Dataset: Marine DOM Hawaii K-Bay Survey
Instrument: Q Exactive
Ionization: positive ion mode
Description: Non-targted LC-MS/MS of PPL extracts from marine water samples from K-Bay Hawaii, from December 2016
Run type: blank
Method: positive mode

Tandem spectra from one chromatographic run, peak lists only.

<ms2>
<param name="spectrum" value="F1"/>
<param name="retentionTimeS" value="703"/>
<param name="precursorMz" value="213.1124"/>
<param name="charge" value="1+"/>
<mz>213.1131 197.1099 196.1324 195.1311 179.1001 172.9794 145.0427 137.0957 131.0271 130.0618 129.0476 105.8827 88.0758 76.0474</mz>
<rel_int>999 54 18 127 23 16 179 16 19 13 113 9 20 10</rel_int>
</ms2>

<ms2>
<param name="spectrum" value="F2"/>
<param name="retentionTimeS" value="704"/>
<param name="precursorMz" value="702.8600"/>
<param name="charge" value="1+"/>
<mz>430.9143 362.9260 294.9370 227.9544 226.9516 158.9642 90.9767 87.0441</mz>
<rel_int>58 217 56 41 999 517 374 56</rel_int>
</ms2>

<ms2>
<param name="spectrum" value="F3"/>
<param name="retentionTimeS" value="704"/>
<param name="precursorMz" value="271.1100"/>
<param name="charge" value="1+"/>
<mz>268.9778 254.2480 231.1230 230.1396 225.1101 189.1137 184.8884 162.9981 149.0713 148.0868 136.0059 135.0029 124.0872 103.9387 101.9429 95.9828 90.9769</mz>
<rel_int>87 302 404 999 73 49 67 285 74 199 45 935 56 35 35 31 37</rel_int>
</ms2>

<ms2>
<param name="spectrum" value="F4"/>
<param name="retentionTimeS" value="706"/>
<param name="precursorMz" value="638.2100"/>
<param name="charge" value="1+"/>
<mz>620.9659 464.3083 416.2462 311.2958 310.3096 298.9722 265.9634 230.9858 226.9521 203.1282 162.9983 161.9192 158.9649 131.0339 129.9879 101.0711 91.0576 90.9768 88.0476 87.0442 81.0314</mz>
<rel_int>17 16 18 15 58 114 49 73 30 25 105 14 28 24 25 32 13 52 47 999 77</rel_int>
</ms2>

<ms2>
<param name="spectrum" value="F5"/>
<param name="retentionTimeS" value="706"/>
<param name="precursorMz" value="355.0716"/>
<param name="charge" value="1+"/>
<mz>355.0705 303.0190 286.0089 285.0092 268.9789 245.1459 226.9513 222.2776 218.9208 195.0203 191.2247 158.9640 135.0027 133.0863 121.8769 114.0736 93.0368 91.0575 90.9768 89.0598 82.9451 80.9482</mz>
<rel_int>488 148 250 721 136 22 32 22 32 21 21 114 33 45 18 32 25 999 307 27 320 28</rel_int>
</ms2>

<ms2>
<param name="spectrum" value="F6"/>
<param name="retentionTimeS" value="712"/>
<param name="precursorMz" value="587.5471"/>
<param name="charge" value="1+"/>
<mz>587.5483 524.6339 469.4999 461.9408 385.1785 298.9733 297.9976 294.7317 283.2618 268.9763 230.9870 226.9518 216.9227 202.1858 162.9979 158.9643 148.9351 121.1021 117.0910 90.9766 87.0443 80.9481</mz>
<rel_int>999 7 7 7 39 10 8 7 10 7 8 36 37 6 11 14 6 5 6 54 106 26</rel_int>
</ms2>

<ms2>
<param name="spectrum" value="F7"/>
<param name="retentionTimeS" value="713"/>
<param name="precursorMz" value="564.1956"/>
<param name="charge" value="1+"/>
<mz>327.3354 310.3098 309.3267 299.3053 299.0618 293.8857 282.2789 281.2948 270.3114 243.9426 226.9517 206.1461 174.9933 131.0237 111.1176 107.9672 90.9768</mz>
<rel_int>232 838 277 225 44 38 999 303 33 46 49 31 35 33 29 42 150</rel_int>
</ms2>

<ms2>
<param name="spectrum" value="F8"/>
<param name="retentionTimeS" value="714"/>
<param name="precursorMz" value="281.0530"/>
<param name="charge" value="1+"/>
<mz>281.0506 267.9995 266.9986 180.9296 171.1387 111.9951 100.1028 91.9265 91.0573</mz>
<rel_int>612 320 999 154 185 155 166 173 281</rel_int>
</ms2>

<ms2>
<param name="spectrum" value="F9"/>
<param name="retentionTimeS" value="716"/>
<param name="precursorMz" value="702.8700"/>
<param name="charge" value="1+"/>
<mz>669.9292 430.9137 363.9310 362.9261 294.9384 227.9547 226.9518 159.9677 158.9642 91.0573 90.9767 87.0443</mz>
<rel_int>18 60 12 184 59 46 999 19 526 12 371 35</rel_int>
</ms2>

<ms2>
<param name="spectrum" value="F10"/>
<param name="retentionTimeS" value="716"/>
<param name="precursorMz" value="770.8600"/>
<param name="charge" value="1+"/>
<mz>430.9134 362.9261 294.9383 227.9554 226.9518 158.9643 90.9767</mz>
<rel_int>109 212 46 39 999 501 369</rel_int>
</ms2>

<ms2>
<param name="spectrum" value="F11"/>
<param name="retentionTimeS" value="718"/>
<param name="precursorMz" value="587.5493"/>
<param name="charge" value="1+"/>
<mz>587.5491 565.3832 385.1772 313.2367 297.2746 283.2624 268.9796 226.9525 216.9231 162.9979 158.9635 117.0908 90.9767 87.0442 81.0316 80.9481</mz>
<rel_int>999 18 9 5 5 6 6 7 7 6 8 6 17 54 8 15</rel_int>
</ms2>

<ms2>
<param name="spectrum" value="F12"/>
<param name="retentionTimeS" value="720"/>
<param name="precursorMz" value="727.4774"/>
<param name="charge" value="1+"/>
<mz>727.4793 687.4401 686.4368 460.9569 456.8397 371.1622 320.8643 252.8781 184.8898 160.1835 158.9641 108.9181 90.9766 89.0600 83.0629 81.1052</mz>
<rel_int>999 24 106 23 25 31 33 80 26 22 32 23 34 37 18 19</rel_int>
</ms2>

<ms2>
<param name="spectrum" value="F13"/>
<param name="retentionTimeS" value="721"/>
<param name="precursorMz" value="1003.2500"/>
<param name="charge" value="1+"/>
<mz>1003.2440 438.8075 361.0274 359.0656 359.0254 358.0680 357.0689 356.0716 355.0706 302.0586 301.0594 299.0611 288.0066 286.0100 285.0078 226.9525 167.0549 158.9641 93.0545 92.0569 91.0574 90.9769</mz>
<rel_int>999 47 250 64 74 77 287 56 245 54 91 173 57 48 58 182 167 90 60 48 457 67</rel_int>
</ms2>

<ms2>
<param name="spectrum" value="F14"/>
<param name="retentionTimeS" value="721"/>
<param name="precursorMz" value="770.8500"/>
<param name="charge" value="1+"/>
<mz>430.9150 363.9285 362.9268 294.9386 227.9557 226.9517 159.9670 158.9644 90.9767</mz>
<rel_int>112 12 246 47 43 999 16 498 386</rel_int>
</ms2>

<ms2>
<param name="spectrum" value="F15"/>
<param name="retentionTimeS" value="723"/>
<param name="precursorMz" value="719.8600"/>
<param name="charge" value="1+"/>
<mz>601.0397 499.8598 447.9048 447.3430 379.9171 362.9260 327.0794 311.9289 294.9403 243.9413 227.9545 226.9516 175.9541 158.9641 107.9667 90.9766 87.0441</mz>
<rel_int>19 22 40 22 103 135 21 76 29 368 33 999 80 517 202 451 156</rel_int>
</ms2>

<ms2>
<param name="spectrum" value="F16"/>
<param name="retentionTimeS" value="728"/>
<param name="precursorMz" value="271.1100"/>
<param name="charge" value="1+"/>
<mz>254.2475 231.1243 230.1404 225.1093 181.0180 162.9977 162.9068 149.0704 148.0876 135.0029 124.0870 124.0644 91.9239 90.9767</mz>
<rel_int>201 361 906 38 32 208 34 53 124 999 78 34 29 141</rel_int>
</ms2>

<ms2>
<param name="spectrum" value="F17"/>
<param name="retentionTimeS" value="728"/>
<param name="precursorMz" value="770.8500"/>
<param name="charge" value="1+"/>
<mz>430.9141 362.9266 294.9400 227.9552 226.9517 158.9643 90.9767</mz>
<rel_int>120 216 45 49 999 547 368</rel_int>
</ms2>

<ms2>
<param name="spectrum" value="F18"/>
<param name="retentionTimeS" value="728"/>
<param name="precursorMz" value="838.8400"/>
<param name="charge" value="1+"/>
<mz>430.9140 363.9320 362.9267 294.9382 227.9551 226.9518 158.9643 90.9767 87.0442</mz>
<rel_int>189 12 250 49 44 999 452 265 41</rel_int>
</ms2>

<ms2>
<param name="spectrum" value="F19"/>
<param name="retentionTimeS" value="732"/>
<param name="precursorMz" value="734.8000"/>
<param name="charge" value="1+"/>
<mz>362.9267 294.9386 227.9550 226.9518 158.9643 142.1599 90.9767</mz>
<rel_int>167 56 24 999 471 15 437</rel_int>
</ms2>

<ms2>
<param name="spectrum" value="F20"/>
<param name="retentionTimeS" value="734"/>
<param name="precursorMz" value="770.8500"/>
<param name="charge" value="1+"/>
<mz>430.9141 362.9267 294.9379 227.9554 226.9518 158.9643 90.9768</mz>
<rel_int>115 233 48 49 999 528 359</rel_int>
</ms2>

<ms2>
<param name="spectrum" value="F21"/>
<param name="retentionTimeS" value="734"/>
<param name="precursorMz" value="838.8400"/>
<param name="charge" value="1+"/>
<mz>498.9034 431.9189 430.9138 362.9270 294.9385 227.9547 226.9518 159.9677 158.9642 90.9767 87.0442</mz>
<rel_int>23 12 194 235 45 36 999 10 490 283 54</rel_int>
</ms2>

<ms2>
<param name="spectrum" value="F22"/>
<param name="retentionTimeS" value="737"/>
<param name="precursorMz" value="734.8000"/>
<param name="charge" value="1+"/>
<mz>710.2356 430.9176 362.9270 322.9671 294.9406 227.9554 226.9517 158.9643 98.0562 90.9767</mz>
<rel_int>18 28 141 16 26 18 999 562 20 398</rel_int>
</ms2>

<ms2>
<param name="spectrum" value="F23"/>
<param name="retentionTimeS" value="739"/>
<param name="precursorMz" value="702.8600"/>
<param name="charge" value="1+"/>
<mz>430.9136 363.9316 362.9267 294.9386 227.9550 226.9518 159.9676 158.9642 90.9767 87.0443</mz>
<rel_int>44 13 192 54 49 999 13 458 335 25</rel_int>
</ms2>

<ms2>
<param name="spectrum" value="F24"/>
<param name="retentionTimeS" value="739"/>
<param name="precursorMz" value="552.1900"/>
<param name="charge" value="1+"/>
<mz>405.9807 404.9809 403.9648 402.9644 391.0011 389.9500 388.9461 387.9686 386.9695 373.9897 372.9880 355.0705 344.9761 330.9608 313.1809 300.0615 299.0615 285.0092 239.0954 225.0427 223.0637 91.0575</mz>
<rel_int>426 999 132 312 27 24 95 49 139 53 132 118 79 96 46 24 81 103 41 43 61 144</rel_int>
</ms2>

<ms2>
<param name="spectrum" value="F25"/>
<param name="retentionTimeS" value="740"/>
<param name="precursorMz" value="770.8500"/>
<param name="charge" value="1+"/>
<mz>430.9145 362.9265 294.9373 227.9546 226.9518 158.9643 90.9767</mz>
<rel_int>107 226 38 37 999 492 317</rel_int>
</ms2>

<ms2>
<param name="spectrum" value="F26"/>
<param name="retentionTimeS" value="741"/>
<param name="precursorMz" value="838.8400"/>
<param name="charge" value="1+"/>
<mz>498.9014 431.9187 430.9140 362.9267 294.9386 227.9557 226.9517 159.9675 158.9643 90.9767 87.0443</mz>
<rel_int>11 30 178 236 55 32 999 13 435 301 30</rel_int>
</ms2>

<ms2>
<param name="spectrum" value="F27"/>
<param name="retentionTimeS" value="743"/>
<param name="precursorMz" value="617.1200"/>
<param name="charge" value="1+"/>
<mz>617.1193 522.9420 516.9177 507.1860 359.0643 358.0716 303.0597 302.0569 301.0591 300.0616 243.9413 227.0399 226.9514 225.0424 158.9645 107.9670 91.9269 90.9768</mz>
<rel_int>999 15 12 11 19 13 16 35 45 14 15 17 44 14 46 20 12 23</rel_int>
</ms2>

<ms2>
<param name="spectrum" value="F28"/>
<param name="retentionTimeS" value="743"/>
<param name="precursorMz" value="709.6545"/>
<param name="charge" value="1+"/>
<mz>709.6592 561.6349 397.2733 371.1644 263.9593 243.9427 226.9518 216.9233 158.9639 139.0117 107.9670 90.9769 80.9480</mz>
<rel_int>999 26 21 113 19 28 45 106 44 18 28 96 24</rel_int>
</ms2>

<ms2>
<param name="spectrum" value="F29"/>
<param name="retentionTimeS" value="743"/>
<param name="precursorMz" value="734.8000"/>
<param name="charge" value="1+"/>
<mz>362.9262 294.9397 227.9555 226.9518 187.1720 185.9275 158.9643 150.1419 113.0601 93.9976 93.1006 91.9300 90.9767</mz>
<rel_int>189 51 24 999 13 13 417 13 13 14 13 14 429</rel_int>
</ms2>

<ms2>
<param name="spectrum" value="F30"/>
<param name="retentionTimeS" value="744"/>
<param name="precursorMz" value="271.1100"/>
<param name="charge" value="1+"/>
<mz>254.2479 231.1239 230.1404 225.1104 162.9982 148.0869 140.0705 136.0067 135.0029 124.0871 90.9766</mz>
<rel_int>229 377 605 53 248 128 38 44 999 131 73</rel_int>
</ms2>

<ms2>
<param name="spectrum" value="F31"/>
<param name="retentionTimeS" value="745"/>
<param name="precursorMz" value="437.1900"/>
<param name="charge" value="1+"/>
<mz>437.1930 298.7673 244.7239 243.9403 239.1497 233.0257 226.9508 216.9232 158.9641 147.0143 139.0306 133.0859 118.8377 108.9790 107.9669 104.0085 90.9767 89.0597 87.9771 80.9480</mz>
<rel_int>999 23 25 28 32 88 34 148 118 47 21 43 24 19 178 40 172 44 36 181</rel_int>
</ms2>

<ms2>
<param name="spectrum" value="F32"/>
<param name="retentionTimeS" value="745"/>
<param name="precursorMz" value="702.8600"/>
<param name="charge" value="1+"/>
<mz>673.2916 430.9141 363.9288 362.9267 294.9383 227.9552 226.9518 159.9677 158.9643 90.9768 87.0444</mz>
<rel_int>12 45 14 180 52 36 999 20 503 362 24</rel_int>
</ms2>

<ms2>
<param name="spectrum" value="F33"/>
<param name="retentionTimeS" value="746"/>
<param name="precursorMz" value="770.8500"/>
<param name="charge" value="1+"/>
<mz>430.9141 362.9269 294.9386 227.9553 226.9518 159.9675 158.9643 90.9767</mz>
<rel_int>88 200 39 40 999 16 479 344</rel_int>
</ms2>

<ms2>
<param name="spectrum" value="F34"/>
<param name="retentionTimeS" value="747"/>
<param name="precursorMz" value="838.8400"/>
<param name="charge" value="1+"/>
<mz>498.9008 431.9164 430.9138 363.9281 362.9268 294.9382 227.9552 226.9517 158.9642 90.9767 87.0441</mz>
<rel_int>26 13 207 25 265 51 46 999 460 295 35</rel_int>
</ms2>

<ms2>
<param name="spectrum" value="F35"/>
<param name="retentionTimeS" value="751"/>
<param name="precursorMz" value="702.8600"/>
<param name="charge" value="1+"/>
<mz>430.9135 362.9267 294.9381 227.9553 226.9517 159.9672 158.9642 90.9767 87.0442</mz>
<rel_int>46 193 50 46 999 12 484 385 37</rel_int>
</ms2>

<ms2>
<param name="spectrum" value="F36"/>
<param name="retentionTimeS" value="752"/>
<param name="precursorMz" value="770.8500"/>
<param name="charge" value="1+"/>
<mz>430.9137 362.9266 294.9380 227.9554 226.9518 159.9672 158.9643 90.9767</mz>
<rel_int>105 238 49 35 999 15 454 330</rel_int>
</ms2>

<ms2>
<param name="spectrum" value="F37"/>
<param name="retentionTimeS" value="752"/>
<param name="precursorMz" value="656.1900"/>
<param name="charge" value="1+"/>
<mz>429.0890 373.0808 371.1021 359.0283 356.0710 355.0700 326.0779 325.0770 300.0616 299.0613 285.0095 281.0509 251.0587 227.0222 226.9519 226.0441 225.0431 223.0639 216.9230 167.0552 158.9635 91.0575</mz>
<rel_int>83 95 157 326 229 659 73 297 251 999 383 71 333 95 117 108 769 291 88 187 102 396</rel_int>
</ms2>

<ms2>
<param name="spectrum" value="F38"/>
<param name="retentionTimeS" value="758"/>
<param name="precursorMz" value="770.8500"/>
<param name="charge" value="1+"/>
<mz>673.2946 430.9133 362.9267 294.9373 227.9558 226.9517 158.9642 90.9767</mz>
<rel_int>17 117 224 41 39 999 486 333</rel_int>
</ms2>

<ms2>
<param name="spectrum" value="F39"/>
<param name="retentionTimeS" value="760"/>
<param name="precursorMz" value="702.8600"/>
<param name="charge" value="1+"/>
<mz>673.2938 430.9149 363.9311 362.9267 294.9386 227.9552 226.9518 159.9673 158.9643 90.9767 87.0442</mz>
<rel_int>11 51 16 210 61 44 999 14 518 381 48</rel_int>
</ms2>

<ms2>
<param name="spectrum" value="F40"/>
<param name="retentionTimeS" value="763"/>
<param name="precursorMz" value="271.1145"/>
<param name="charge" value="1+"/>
<mz>271.1149 254.2470 231.1243 230.1404 225.1093 189.1136 184.8878 162.9978 149.0706 148.0870 136.0062 135.0029 124.0875 100.0760 90.9767</mz>
<rel_int>999 90 143 476 31 21 19 183 30 23 20 594 28 15 28</rel_int>
</ms2>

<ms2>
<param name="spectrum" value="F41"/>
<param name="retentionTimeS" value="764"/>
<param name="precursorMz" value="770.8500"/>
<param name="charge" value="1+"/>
<mz>430.9146 363.9294 362.9263 294.9384 227.9551 226.9517 159.9680 158.9642 90.9767</mz>
<rel_int>114 16 225 43 48 999 19 504 363</rel_int>
</ms2>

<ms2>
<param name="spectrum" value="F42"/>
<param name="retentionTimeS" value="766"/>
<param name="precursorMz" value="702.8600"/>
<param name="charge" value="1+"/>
<mz>673.2867 430.9139 363.9303 362.9267 294.9386 227.9550 226.9517 159.9678 158.9642 90.9767 87.0442</mz>
<rel_int>12 46 14 199 58 42 999 16 503 389 68</rel_int>
</ms2>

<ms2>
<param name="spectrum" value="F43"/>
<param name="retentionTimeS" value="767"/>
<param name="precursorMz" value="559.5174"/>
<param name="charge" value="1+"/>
<mz>559.5177 519.2611 445.5459 375.0639 296.3310 226.9515 218.9188 203.8883 158.9645 135.0022 109.1263 90.9768</mz>
<rel_int>999 251 9 10 11 12 9 7 12 11 8 30</rel_int>
</ms2>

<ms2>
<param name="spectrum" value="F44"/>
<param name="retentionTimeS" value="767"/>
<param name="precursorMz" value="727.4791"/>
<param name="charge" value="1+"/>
<mz>727.4816 687.4425 686.4395 685.4385 320.8643 252.8759</mz>
<rel_int>425 320 999 41 22 22</rel_int>
</ms2>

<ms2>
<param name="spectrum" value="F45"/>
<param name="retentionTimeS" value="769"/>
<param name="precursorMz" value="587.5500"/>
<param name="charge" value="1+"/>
<mz>587.5491 520.2628 519.2609 230.9846 226.9520 216.9234 162.9980 158.9641 154.8589 91.9265 90.9769 87.0442 80.9481</mz>
<rel_int>999 129 201 10 41 37 26 29 7 15 44 29 40</rel_int>
</ms2>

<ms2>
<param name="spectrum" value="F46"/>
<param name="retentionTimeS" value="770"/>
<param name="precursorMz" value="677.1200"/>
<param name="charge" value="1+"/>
<mz>677.1223 226.9523 184.8886 176.2201 172.1157 131.0338 126.9787 90.9772 87.0443</mz>
<rel_int>999 29 22 18 23 40 23 30 26</rel_int>
</ms2>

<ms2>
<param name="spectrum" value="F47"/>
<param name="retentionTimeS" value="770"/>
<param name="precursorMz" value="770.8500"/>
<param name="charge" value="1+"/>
<mz>430.9144 363.9300 362.9266 294.9388 227.9551 226.9517 159.9677 158.9642 90.9767</mz>
<rel_int>116 20 248 45 40 999 16 528 332</rel_int>
</ms2>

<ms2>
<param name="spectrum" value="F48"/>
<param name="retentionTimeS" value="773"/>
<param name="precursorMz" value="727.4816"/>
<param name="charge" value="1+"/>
<mz>727.4808 705.4706 687.4363 686.4368 388.8515 371.1610 320.8636 252.8766 226.9525 184.8879 91.9263 90.9766 80.0636</mz>
<rel_int>999 23 46 146 13 22 23 62 20 13 13 22 10</rel_int>
</ms2>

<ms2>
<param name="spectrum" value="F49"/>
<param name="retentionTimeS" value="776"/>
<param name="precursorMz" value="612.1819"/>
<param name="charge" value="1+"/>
<mz>478.9623 465.9857 464.9823 461.9511 460.9517 447.9711 446.9726 444.9554 433.9931 432.9915 405.9798 404.9800 402.9629 390.9632 388.9472 167.0560 158.9646 128.9181 114.0733 92.0570 91.0575 90.9764</mz>
<rel_int>32 39 120 30 59 170 302 29 50 118 38 274 55 47 94 38 32 24 48 37 999 38</rel_int>
</ms2>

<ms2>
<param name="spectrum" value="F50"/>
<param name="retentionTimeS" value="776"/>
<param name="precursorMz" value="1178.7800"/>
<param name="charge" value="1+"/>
<mz>1041.6172 917.4786 870.8054 706.9266 566.8915 498.9042 430.9139 362.9268 294.9384 227.9554 226.9516 158.9642 123.8326 90.9767 90.9365</mz>
<rel_int>25 23 24 26 43 47 188 191 28 30 999 420 19 246 19</rel_int>
</ms2>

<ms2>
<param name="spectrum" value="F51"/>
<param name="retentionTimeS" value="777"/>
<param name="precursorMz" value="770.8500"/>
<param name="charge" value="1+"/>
<mz>430.9142 363.9288 362.9264 294.9380 227.9550 226.9517 159.9682 158.9642 90.9767</mz>
<rel_int>102 17 199 30 49 999 17 517 363</rel_int>
</ms2>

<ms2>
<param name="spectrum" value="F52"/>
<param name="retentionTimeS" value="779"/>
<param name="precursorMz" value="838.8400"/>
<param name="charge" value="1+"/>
<mz>498.9003 431.9174 430.9137 363.9296 362.9265 294.9384 227.9548 226.9516 158.9642 90.9766 87.0441</mz>
<rel_int>18 20 209 26 271 53 42 999 436 288 25</rel_int>
</ms2>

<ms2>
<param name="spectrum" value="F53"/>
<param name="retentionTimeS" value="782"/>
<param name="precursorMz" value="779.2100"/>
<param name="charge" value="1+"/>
<mz>779.2085 766.9852 654.9755 439.1504 371.1650 357.0670 226.9514 218.9211 158.9637 91.0575 90.9768 87.0442</mz>
<rel_int>999 21 18 25 54 20 126 28 155 31 105 214</rel_int>
</ms2>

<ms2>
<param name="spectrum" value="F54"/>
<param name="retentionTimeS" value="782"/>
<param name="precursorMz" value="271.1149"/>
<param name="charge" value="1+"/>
<mz>271.1149 254.2478 254.1380 231.1239 230.1401 225.1107 213.1129 190.7913 189.1144 184.8894 162.9977 149.0708 148.0868 136.0056 135.0029 124.0865 90.9765</mz>
<rel_int>999 110 23 269 552 34 21 16 43 26 117 34 34 23 514 89 35</rel_int>
</ms2>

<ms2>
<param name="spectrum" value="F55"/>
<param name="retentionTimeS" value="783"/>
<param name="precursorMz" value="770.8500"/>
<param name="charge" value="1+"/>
<mz>596.4702 430.9140 363.9300 362.9267 294.9381 281.0515 227.9550 226.9516 195.0025 158.9642 91.9243 90.9766</mz>
<rel_int>10 105 11 240 45 12 57 999 14 491 12 339</rel_int>
</ms2>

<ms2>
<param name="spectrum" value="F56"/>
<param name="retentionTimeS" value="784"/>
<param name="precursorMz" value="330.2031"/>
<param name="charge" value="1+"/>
<mz>330.2020 272.1497 231.1239 230.1400 220.9344 208.1272 207.1240 190.0976 189.1134 167.1013 166.1166 166.0975 165.1135 149.0906 148.0868 125.0905 125.0709 124.0869 107.0603 90.9767 84.0446 83.0605</mz>
<rel_int>14 14 25 73 12 151 999 18 18 21 81 224 788 17 155 59 49 846 20 22 14 104</rel_int>
</ms2>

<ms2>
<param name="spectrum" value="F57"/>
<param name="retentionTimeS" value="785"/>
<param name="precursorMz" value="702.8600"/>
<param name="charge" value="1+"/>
<mz>430.9134 363.9294 362.9264 294.9380 227.9550 226.9516 159.9677 158.9642 90.9766</mz>
<rel_int>57 16 207 56 44 999 14 424 338</rel_int>
</ms2>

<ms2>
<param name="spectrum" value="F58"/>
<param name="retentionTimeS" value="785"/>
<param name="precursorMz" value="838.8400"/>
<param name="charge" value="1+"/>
<mz>498.9001 431.9175 430.9136 418.8794 363.9308 362.9262 350.8909 294.9380 288.9209 227.9551 226.9516 220.9347 158.9642 90.9766</mz>
<rel_int>37 16 259 13 26 336 16 87 22 34 999 15 358 249</rel_int>
</ms2>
